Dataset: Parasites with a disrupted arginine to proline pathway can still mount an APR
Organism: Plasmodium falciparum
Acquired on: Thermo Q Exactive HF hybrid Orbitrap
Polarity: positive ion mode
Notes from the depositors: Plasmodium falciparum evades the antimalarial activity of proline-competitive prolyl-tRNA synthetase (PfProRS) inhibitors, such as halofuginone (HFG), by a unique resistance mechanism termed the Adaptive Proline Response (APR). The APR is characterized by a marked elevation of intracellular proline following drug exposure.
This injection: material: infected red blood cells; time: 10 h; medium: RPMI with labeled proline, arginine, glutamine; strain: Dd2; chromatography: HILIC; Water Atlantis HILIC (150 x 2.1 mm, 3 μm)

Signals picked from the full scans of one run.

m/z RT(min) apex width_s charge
263.073 6.29 1.1e6 8 -
624.349 6.29 9.6e5 4 1
102.128 6.29 4.6e5 3 -
130.159 6.30 3.9e6 4 -
100.075 6.30 3.3e6 4 -
158.027 6.30 2.2e6 2 1
152.070 6.30 1.0e6 1 -
171.084 6.31 1.6e6 1 -
235.180 6.32 1.4e6 2 1
530.323 6.32 1.0e6 3 1
141.000 6.32 6.5e5 2 -
152.070 6.33 1.4e6 2 1
102.128 6.33 5.4e5 1 -
194.115 6.33 5.0e5 1 -
124.087 6.33 2.3e6 2 -
187.225 6.33 2.2e6 4 -
235.180 6.33 1.6e6 3 1
127.073 6.33 5.9e5 4 -
172.133 6.33 5.4e5 5 -
265.089 6.33 1.3e6 3 -
199.188 6.33 6.8e5 63 -
526.292 6.33 6.3e5 3 1
158.027 6.34 1.7e6 2 1
144.982 6.34 2.0e6 2 -
528.308 6.34 5.9e5 3 1
196.169 6.35 3.5e6 34 -
102.128 6.35 5.2e5 2 -
502.292 6.35 2.1e6 3 1
171.084 6.35 2.1e6 1 1
610.333 6.35 5.8e5 4 1
158.027 6.36 1.7e6 1 -
141.000 6.36 6.2e5 2 -
293.083 6.37 1.2e6 8 -
140.143 6.37 4.0e5 6 1
195.088 6.37 7.9e5 7 -
236.114 6.37 7.8e5 21 -
194.115 6.37 5.8e5 3 -
476.306 6.37 4.6e5 4 1
197.173 6.37 4.4e5 5 1
480.308 6.38 8.5e5 3 1
